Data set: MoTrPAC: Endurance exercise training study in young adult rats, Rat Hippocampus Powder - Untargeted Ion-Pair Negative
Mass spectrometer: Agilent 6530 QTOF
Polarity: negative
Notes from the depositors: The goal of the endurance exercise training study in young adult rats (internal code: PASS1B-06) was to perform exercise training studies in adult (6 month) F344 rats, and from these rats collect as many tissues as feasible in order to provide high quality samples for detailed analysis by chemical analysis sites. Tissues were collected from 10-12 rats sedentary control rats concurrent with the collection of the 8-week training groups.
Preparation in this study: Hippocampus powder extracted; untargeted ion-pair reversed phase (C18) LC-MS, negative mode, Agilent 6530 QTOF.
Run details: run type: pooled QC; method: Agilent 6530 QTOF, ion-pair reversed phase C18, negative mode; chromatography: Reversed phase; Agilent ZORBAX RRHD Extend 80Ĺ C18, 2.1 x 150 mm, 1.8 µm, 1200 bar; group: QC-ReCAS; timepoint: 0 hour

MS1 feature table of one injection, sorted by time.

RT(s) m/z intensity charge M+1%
881 1028.021 9.5e2 - -
881 1139.028 7.3e2 - -
882 1178.027 1.1e3 - -
882 1132.017 8.8e2 - -
883 603.306 2.0e3 - -
883 737.058 1.9e3 - -
883 727.593 1.8e3 - -
883 526.316 1.8e3 - -
883 528.473 1.2e3 - -
883 803.274 1.2e3 - -
883 1164.030 1.1e3 - -
883 994.011 1.1e3 - -
883 1190.027 9.9e2 - -
883 475.334 8.3e2 - -
883 869.564 7.8e2 - -
883 1069.011 7.0e2 - -
884 789.244 2.1e3 1 53
884 701.292 1.7e3 - -
884 959.197 1.4e3 - -
884 1144.028 1.0e3 - -
884 327.194 1.0e3 - -
884 1024.013 9.5e2 - -
884 1044.176 8.4e2 - -
884 1142.019 8.3e2 - -
884 1007.012 8.1e2 - -
884 1016.028 7.4e2 - -
884 413.327 7.3e2 - -
884 996.013 7.1e2 - -
884 1163.021 6.8e2 - -
885 874.220 2.1e3 - -
885 485.280 1.4e3 - -
885 112.986 1.1e3 - -
885 999.251 9.6e2 - -
885 1108.023 9.4e2 - -
885 1062.014 9.2e2 - -
886 132.924 1.4e3 - -
886 568.268 1.3e3 - -
886 522.304 1.3e3 - -
886 982.015 1.3e3 - -
886 868.063 1.2e3 - -
886 914.274 1.1e3 - -
886 542.302 1.1e3 - -
886 1182.031 9.8e2 - -
886 1190.043 8.8e2 - -
886 883.617 8.1e2 - -
886 472.337 7.7e2 - -
887 829.294 2.5e3 - -
887 595.288 1.5e3 - -
887 556.278 1.4e3 - -
887 629.248 1.3e3 - -
887 732.626 1.2e3 - -
887 637.360 9.0e2 - -
887 1046.018 8.6e2 - -
887 576.331 8.2e2 - -
887 595.995 8.2e2 - -
887 1136.020 7.7e2 - -
887 662.330 7.0e2 - -
888 493.338 2.1e3 - -
888 822.610 2.1e3 - -
888 632.279 1.5e3 1 44
888 558.431 1.2e3 - -
888 638.363 1.1e3 - -
888 605.245 1.0e3 - -
888 115.920 9.9e2 - -
888 512.306 7.7e2 - -
888 1084.226 7.5e2 - -
889 520.268 2.6e3 - -
889 531.272 1.3e3 - -
889 836.052 1.1e3 - -
889 659.343 1.1e3 - -
889 788.614 1.1e3 - -
889 744.320 1.1e3 - -
889 728.594 1.0e3 - -
889 388.180 9.3e2 - -
889 1186.021 8.9e2 - -
889 1175.999 8.7e2 - -
889 621.390 8.1e2 - -
889 566.337 7.8e2 - -
889 1065.020 7.4e2 - -
890 928.292 2.3e3 - -
890 581.120 1.9e3 1 51
890 925.165 1.7e3 - -
890 492.166 1.6e3 - -
890 933.429 1.3e3 - -
890 450.264 1.3e3 - -
890 810.235 1.2e3 - -
890 577.142 1.1e3 - -
890 1144.026 1.1e3 - -
890 1180.090 1.0e3 - -
890 1018.405 1.0e3 - -
890 225.186 9.5e2 - -
890 492.324 8.5e2 - -
890 805.633 6.5e2 - -
891 557.385 2.5e3 - -
891 489.191 2.1e3 - -
891 826.470 2.0e3 1 73
891 386.236 2.0e3 - -
891 818.504 1.9e3 1 53
891 586.260 1.9e3 - -
891 1098.244 1.8e3 - -
891 727.643 1.4e3 - -
891 525.279 1.3e3 - -
891 671.235 1.1e3 - -
891 738.276 1.1e3 - -
891 574.168 9.4e2 - -
891 903.477 8.6e2 - -
891 568.356 8.5e2 - -
891 895.214 7.1e2 - -
891 669.296 7.0e2 - -
892 755.211 2.5e3 - -
892 1174.962 2.5e3 - -
892 570.330 2.3e3 - -
892 667.624 2.1e3 - -
892 1014.471 1.5e3 1 43
892 848.452 1.3e3 1 74
892 640.284 1.1e3 - -
892 476.328 9.7e2 - -
892 571.192 9.6e2 - -
892 551.032 8.5e2 - -
892 307.194 7.9e2 - -
892 1071.994 6.6e2 - -
893 929.495 2.2e3 1 51
893 1013.267 1.7e3 - -
893 759.338 1.4e3 - -
893 1099.449 1.3e3 - -
893 1183.223 1.3e3 - -
893 921.028 1.3e3 1 66
893 823.616 1.3e3 - -
894 495.332 1.5e3 - -
894 732.619 1.1e3 - -
894 412.165 1.0e3 - -
894 472.003 1.0e3 - -
894 1184.426 9.9e2 - -
894 929.293 9.8e2 - -
894 837.052 7.5e2 - -
894 1099.244 7.1e2 - -
894 585.349 7.0e2 - -
895 892.516 2.4e3 - -
895 609.256 1.5e3 - -
895 884.252 1.3e3 1 42
895 1090.986 1.2e3 - -
895 969.229 9.3e2 - -
895 779.212 9.0e2 - -
895 637.307 7.7e2 - -
895 474.979 7.2e2 - -
896 714.297 2.3e3 1 59
896 799.275 1.7e3 - -
896 558.295 1.4e3 - -
896 756.214 1.2e3 - -
896 977.492 1.1e3 1 66
896 1054.211 9.9e2 - -
896 708.349 9.8e2 - -
896 694.234 9.7e2 - -
896 1095.118 7.9e2 - -
896 1044.007 7.1e2 - -
896 507.359 6.5e2 - -
897 854.499 1.7e3 - -
897 1123.449 1.3e3 1 48
897 1172.652 1.2e3 - -
897 664.285 1.0e3 - -
897 1010.143 1.0e3 - -
897 588.327 8.0e2 - -
897 613.250 7.8e2 - -
897 411.242 7.3e2 - -
897 851.332 7.3e2 - -
897 711.321 7.0e2 - -
898 1043.611 2.5e3 1 82
898 840.189 1.9e3 - -
898 1128.584 1.6e3 - -
898 766.353 1.6e3 - -
898 772.300 1.5e3 - -
898 857.279 1.5e3 - -
898 279.233 1.4e3 - -
898 1038.471 1.4e3 1 97
898 527.298 1.3e3 - -
898 854.307 1.2e3 - -
898 583.284 1.0e3 - -
898 824.602 9.2e2 - -
898 1071.484 8.5e2 - -
898 482.346 7.9e2 - -
898 568.321 7.5e2 - -
899 572.307 2.2e3 - -
899 769.326 1.8e3 1 34
899 1145.677 1.0e3 - -
899 646.233 8.8e2 - -
899 1086.639 7.6e2 - -
899 819.536 7.6e2 - -
900 544.299 1.9e3 - -
900 1019.609 1.9e3 1 59
900 561.256 1.5e3 - -
900 495.301 1.5e3 - -
900 656.267 1.1e3 - -
900 417.245 1.0e3 - -
900 622.338 9.9e2 - -
900 982.019 9.2e2 - -
900 967.514 9.1e2 - -
900 942.103 9.0e2 - -
900 628.290 8.2e2 - -
900 855.505 7.7e2 - -
900 1189.564 7.7e2 - -
900 947.230 7.4e2 - -
900 980.188 6.5e2 - -
901 742.351 2.0e3 - -
901 1121.676 1.9e3 - -
901 830.501 1.5e3 - -
901 1104.586 1.3e3 - -
901 1062.638 1.2e3 - -
901 794.537 1.2e3 1 73
901 1047.485 1.1e3 - -
901 1182.661 9.6e2 - -
901 630.516 7.8e2 - -
901 1147.613 7.7e2 - -
902 554.301 2.6e3 - -
902 745.326 2.5e3 1 47
902 748.302 2.0e3 - -
902 882.538 1.9e3 1 66
902 337.206 1.8e3 - -
902 833.277 1.5e3 - -
902 1028.488 1.5e3 1 46
902 519.365 1.2e3 - -
902 830.305 1.2e3 - -
902 1003.226 8.1e2 - -
902 816.487 7.6e2 - -
902 1198.445 6.9e2 - -
903 943.511 2.2e3 1 57
903 421.203 2.0e3 - -
903 504.309 1.9e3 - -
903 770.532 1.8e3 - -
903 1019.019 1.3e3 - -
903 918.255 1.0e3 - -
903 1113.464 8.9e2 - -
904 594.132 2.1e3 - -
904 887.499 1.4e3 - -
904 682.286 1.1e3 - -
904 564.339 1.1e3 - -
904 728.645 9.7e2 - -
904 827.331 9.2e2 - -
904 390.312 9.1e2 - -
904 333.204 9.1e2 - -
904 671.353 8.6e2 - -
904 401.337 8.5e2 - -
904 1132.467 6.9e2 - -
904 498.307 6.5e2 - -
905 1092.188 1.6e3 - -
905 567.289 1.2e3 - -
905 975.499 1.2e3 - -
905 484.277 9.0e2 - -
905 811.603 8.6e2 - -
905 63.993 8.5e2 - -
906 628.362 2.3e3 - -
906 679.109 2.1e3 - -
906 1103.999 1.3e3 - -
906 491.321 1.3e3 - -
906 611.271 1.2e3 - -
906 422.203 1.1e3 - -
906 472.003 1.1e3 - -
906 554.008 1.0e3 - -
906 1114.472 6.8e2 - -
907 1076.651 2.3e3 1 48
907 764.087 2.1e3 1 32
907 545.283 9.6e2 - -
907 508.223 8.3e2 - -
907 831.307 7.2e2 - -
907 919.508 6.9e2 - -
908 523.281 1.5e3 - -
908 1161.629 1.4e3 1 69
908 934.042 1.4e3 - -
908 473.231 1.3e3 - -
908 595.385 1.2e3 1 45
908 1052.654 1.1e3 - -
908 566.102 7.8e2 - -
908 835.534 7.6e2 - -
908 711.383 6.9e2 - -
908 718.350 6.9e2 - -
909 381.234 1.9e3 - -
909 402.296 1.3e3 - -
909 469.029 8.8e2 - -
909 551.326 8.6e2 - -
909 552.322 7.7e2 - -
909 481.125 7.7e2 - -
909 510.155 7.5e2 - -
909 714.217 7.4e2 - -
909 594.263 7.4e2 - -
909 551.031 6.7e2 - -
909 677.994 6.6e2 - -
910 509.288 2.5e3 - -
910 849.065 1.4e3 - -
910 790.587 1.2e3 - -
910 638.986 9.5e2 - -
910 566.349 8.5e2 - -
910 1188.978 8.5e2 - -
910 868.064 8.1e2 2 121
910 651.078 7.5e2 - -
911 571.853 1.8e3 - -
911 486.877 1.5e3 - -
911 595.993 8.8e2 - -
911 821.549 8.5e2 - -
911 743.407 7.9e2 - -
912 465.224 2.5e3 - -
912 1038.017 1.6e3 - -
912 425.259 1.5e3 - -
913 549.322 2.6e3 - -
913 625.424 2.0e3 - -
913 719.275 1.8e3 - -
913 468.198 1.8e3 - -
913 760.427 1.5e3 1 64
913 563.273 1.4e3 - -
913 543.321 1.3e3 - -
913 469.284 1.3e3 - -
913 974.208 1.2e3 - -
913 889.228 1.2e3 - -
913 550.201 1.2e3 - -
913 1056.168 1.1e3 - -
913 483.127 8.9e2 - -
913 1059.183 8.7e2 - -
913 426.260 7.8e2 - -
913 870.562 7.7e2 - -
913 1178.178 7.5e2 - -
913 502.296 6.6e2 - -
914 716.256 2.5e3 - -
914 481.331 2.0e3 - -
914 801.232 1.8e3 - -
914 838.271 1.7e3 - -
914 327.195 1.4e3 - -
914 923.244 1.4e3 - -
914 684.414 1.2e3 - -
914 692.314 1.1e3 - -
914 1008.221 1.1e3 - -
914 971.185 1.0e3 - -
914 1093.201 1.0e3 - -
914 804.251 9.8e2 - -
914 526.458 9.4e2 - -
914 458.348 8.3e2 - -
914 924.368 7.4e2 - -
914 804.635 6.8e2 - -
915 659.426 2.2e3 - -
915 447.173 1.9e3 - -
915 523.227 1.9e3 - -
915 622.233 1.9e3 - -
915 544.280 1.8e3 - -
915 684.407 1.4e3 - -
915 534.283 1.3e3 - -
915 529.176 1.3e3 - -
915 568.317 1.2e3 - -
915 1126.613 7.7e2 - -
915 673.372 7.6e2 - -
916 798.563 2.2e3 1 44
916 526.200 2.0e3 - -
916 1032.588 1.9e3 1 64
916 707.211 1.6e3 - -
916 792.188 1.3e3 - -
916 1117.566 1.1e3 - -
916 607.510 9.4e2 - -
916 616.284 9.0e2 - -
916 608.203 8.6e2 - -
916 881.529 7.7e2 - -
916 670.393 7.4e2 - -
916 205.084 6.5e2 - -
917 528.474 2.3e3 1 30
917 476.183 1.7e3 - -
917 942.507 1.6e3 - -
917 1076.657 1.5e3 - -
917 612.384 1.5e3 - -
917 459.128 1.1e3 - -
917 1022.740 9.8e2 - -
917 1022.667 9.1e2 1 88
917 1024.500 9.0e2 1 58
917 940.531 8.8e2 - -
917 810.284 8.3e2 - -
917 1041.634 7.8e2 - -
918 391.208 2.5e3 - -
918 609.410 2.4e3 1 31
918 559.392 2.0e3 - -
918 530.304 1.6e3 - -
918 473.212 1.2e3 - -
918 889.514 1.2e3 1 68
918 505.425 1.2e3 - -
918 892.487 1.1e3 - -
918 551.406 1.1e3 - -
918 381.245 1.0e3 - -
918 753.384 9.1e2 - -
918 970.136 8.8e2 - -
918 888.307 8.1e2 - -
918 1154.167 8.0e2 - -
918 397.159 8.0e2 - -
919 540.332 2.4e3 1 38
919 394.182 2.2e3 - -
919 1068.189 2.2e3 - -
919 806.306 1.6e3 1 58
919 820.518 1.2e3 - -
919 1019.650 9.8e2 1 71
919 979.233 9.5e2 - -
919 558.190 8.9e2 - -
919 891.282 7.4e2 - -
919 760.550 6.7e2 - -
919 506.429 6.6e2 - -
920 619.318 2.3e3 1 52
920 1131.680 1.6e3 - -
920 800.358 8.6e2 - -
920 485.280 8.1e2 - -
